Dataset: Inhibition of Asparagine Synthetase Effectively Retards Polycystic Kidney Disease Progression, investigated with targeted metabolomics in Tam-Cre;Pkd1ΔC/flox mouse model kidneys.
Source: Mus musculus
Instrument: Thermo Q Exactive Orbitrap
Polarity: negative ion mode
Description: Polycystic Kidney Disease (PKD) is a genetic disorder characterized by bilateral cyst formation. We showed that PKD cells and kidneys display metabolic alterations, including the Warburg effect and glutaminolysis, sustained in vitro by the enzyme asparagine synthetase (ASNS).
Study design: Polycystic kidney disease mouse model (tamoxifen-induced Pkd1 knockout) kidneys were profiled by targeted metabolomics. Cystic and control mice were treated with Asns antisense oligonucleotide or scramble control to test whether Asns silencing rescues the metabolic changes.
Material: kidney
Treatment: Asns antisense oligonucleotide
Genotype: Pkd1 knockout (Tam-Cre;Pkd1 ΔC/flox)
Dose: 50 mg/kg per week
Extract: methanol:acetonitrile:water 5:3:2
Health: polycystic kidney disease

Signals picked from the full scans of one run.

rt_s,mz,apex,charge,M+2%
113,449.130,5.7e4,-,-
113,293.143,5.9e5,-,-
113,146.025,3.2e5,-,-
113,295.137,2.4e5,-,-
113,211.134,2.4e5,-,-
113,293.179,2.2e5,-,-
113,307.195,2.2e5,-,-
113,201.113,2.0e5,-,-
113,281.088,1.2e5,-,-
113,265.130,1.1e5,-,-
113,155.071,1.1e5,-,-
113,305.161,9.5e4,-,-
113,453.234,8.7e4,-,-
113,429.213,7.9e4,-,-
113,287.169,7.7e4,-,-
113,379.216,7.3e4,-,-
113,278.051,6.7e4,-,-
113,504.310,6.4e4,-,-
113,267.160,6.2e4,-,-
113,387.166,5.8e4,-,-
113,392.211,5.4e4,-,-
113,405.213,5.3e4,-,-
113,315.181,4.7e5,-,-
113,201.150,2.8e5,-,-
113,285.117,2.6e5,-,-
113,482.261,2.5e5,-,-
113,341.179,1.6e5,-,-
113,153.092,1.5e5,-,-
113,310.164,1.1e5,-,-
113,353.179,9.5e4,-,-
113,263.169,9.2e4,-,-
113,113.061,8.7e4,-,-
113,580.326,8.5e4,-,-
113,271.192,6.2e4,-,-
113,193.087,6.2e4,-,-
113,341.160,5.7e4,-,-
113,285.207,5.6e4,-,-
113,421.148,5.4e4,-,-
114,253.145,2.8e5,-,-
114,135.045,1.7e5,-,-
114,255.010,1.5e5,-,-
114,342.101,1.3e5,-,-
114,636.261,8.7e4,-,-
114,403.234,7.9e4,-,-
114,225.150,7.6e4,-,-
114,284.103,5.4e4,-,-
114,151.040,3.5e5,-,-
114,182.989,2.6e5,-,-
114,283.137,1.9e5,-,-
114,304.213,1.5e5,-,-
114,315.175,1.1e5,-,-
114,418.227,8.1e4,-,-
114,470.261,7.4e4,-,-
114,226.181,5.8e4,-,-
114,457.365,5.4e4,-,-
114,256.192,2.3e5,-,-
114,249.023,1.2e5,-,-
114,329.233,1.1e5,-,-
114,540.331,9.1e4,-,-
114,197.118,7.1e4,-,-
114,383.010,6.0e4,-,-
114,401.182,5.8e4,-,-
114,365.265,5.4e4,-,-
114,246.153,2.4e5,-,-
114,534.984,2.1e5,-,-
114,526.352,1.4e5,1,-
114,506.989,1.0e5,-,-
114,146.035,9.8e4,-,-
114,221.114,8.6e4,-,-
114,263.129,7.1e4,-,-
114,362.162,6.1e4,-,-
114,127.040,6.0e4,-,-
114,357.174,5.6e4,-,-
115,161.100,6.8e5,-,-
115,345.172,3.8e5,-,-
115,359.187,2.8e5,-,-
115,294.207,2.1e5,-,-
115,69.296,1.3e5,-,-
115,392.977,1.1e5,-,-
115,301.129,9.2e4,-,-
115,515.290,7.3e4,-,-
115,604.362,6.6e4,-,-
115,328.232,5.3e4,-,-
115,103.040,5.3e4,-,-
115,289.184,6.2e5,1,-
115,568.362,3.5e5,1,-
115,309.153,3.5e5,1,-
115,225.062,3.0e5,-,-
115,278.184,2.9e5,-,-
115,555.376,2.6e5,-,-
115,661.366,2.2e5,1,-
115,315.145,1.7e5,-,-
115,263.165,1.5e5,-,-
115,313.115,1.5e5,-,-
115,685.457,9.8e4,-,-
115,166.040,9.4e4,-,-
115,142.020,7.7e4,-,-
115,537.238,7.6e4,-,-
115,269.176,6.7e4,-,-
115,385.187,5.7e4,-,-
115,360.065,5.5e4,-,-
115,595.289,6.4e5,1,-
115,377.109,4.5e5,-,-
115,540.367,2.5e5,1,-
115,307.159,1.8e5,-,-
115,397.078,1.4e5,-,-
115,161.046,9.7e4,-,-
115,365.140,8.3e4,-,-
115,254.176,7.7e4,-,-
115,96.959,6.3e4,-,-
115,361.062,5.6e4,-,-
115,244.138,6.4e5,-,-
115,568.268,4.1e5,1,-
115,587.307,2.9e5,-,-
115,266.148,2.6e5,-,-
115,216.854,2.3e5,-,-
115,333.135,1.6e5,-,-
115,66.287,1.6e5,-,-
115,68.810,1.4e5,-,-
115,543.340,1.2e5,-,-
115,373.187,1.1e5,-,-
115,79.958,1.1e5,-,-
115,71.477,1.0e5,-,-
115,217.854,7.5e4,-,-
115,96.960,7.4e4,-,-
115,347.171,6.7e4,-,-
115,304.036,6.5e4,-,-
115,829.579,5.2e4,-,-
116,239.068,2.1e5,-,-
116,249.150,1.7e5,-,-
116,433.244,1.2e5,-,-
116,520.268,1.1e5,-,-
116,742.539,9.3e4,-,-
116,419.229,7.5e4,-,-
116,445.208,5.4e4,-,-
116,122.025,5.2e4,-,-
116,391.125,5.1e5,-,-
116,79.957,3.1e5,-,-
116,270.208,1.8e5,-,-
116,144.046,1.5e5,-,-
116,569.391,1.2e5,-,-
116,444.243,1.0e5,-,-
116,331.176,8.6e4,-,-
116,238.102,8.5e4,-,-
116,239.093,7.7e4,-,-
116,327.145,6.9e4,-,-
116,205.107,6.3e4,-,-
116,359.066,4.9e5,-,-
116,321.174,4.5e5,-,-
116,253.145,3.8e5,-,-
116,583.407,2.1e5,-,-
116,177.056,1.6e5,-,-
116,373.203,1.6e5,-,-
116,72.800,1.3e5,-,-
116,361.187,7.9e4,-,-
116,775.548,6.5e4,-,-
116,664.419,5.7e4,-,-
117,571.289,6.0e5,1,-
117,420.243,4.7e5,1,-
117,323.169,3.3e5,-,-
117,417.228,2.8e5,-,-
117,675.382,2.7e5,1,-
117,185.118,1.5e5,-,-
117,321.210,1.5e5,-,-
117,287.186,1.1e5,-,-
117,119.035,1.0e5,-,-
117,529.305,9.9e4,-,-
117,225.113,6.7e4,-,-
117,712.492,5.4e4,-,-
117,555.273,6.8e5,1,-
117,507.273,5.1e5,1,-
117,129.092,4.5e5,-,-
117,243.160,3.1e5,-,-
117,411.094,2.6e5,-,-
117,379.156,2.1e5,-,-
117,745.550,2.0e5,-,-
117,496.268,1.9e5,-,-
117,253.093,1.9e5,-,-
117,603.376,1.8e5,-,-
117,531.273,1.8e5,-,-
117,645.305,1.7e5,-,-
117,161.914,1.3e5,-,-
117,623.344,1.2e5,-,-
117,169.087,1.2e5,-,-
117,401.218,1.0e5,-,-
117,118.016,7.4e4,-,-
117,304.203,6.2e4,-,-
117,117.020,5.2e4,-,-
117,283.104,4.9e5,-,-
117,462.299,3.5e5,1,-
117,552.273,2.3e5,-,-
117,393.172,1.3e5,-,-
117,183.012,1.1e5,-,-
117,238.098,9.4e4,-,-
117,862.560,8.4e4,-,-
117,459.260,6.1e4,-,-
117,298.119,5.8e4,-,-
117,597.305,3.8e5,1,-
117,434.237,2.1e5,1,-
117,528.273,1.7e5,-,-
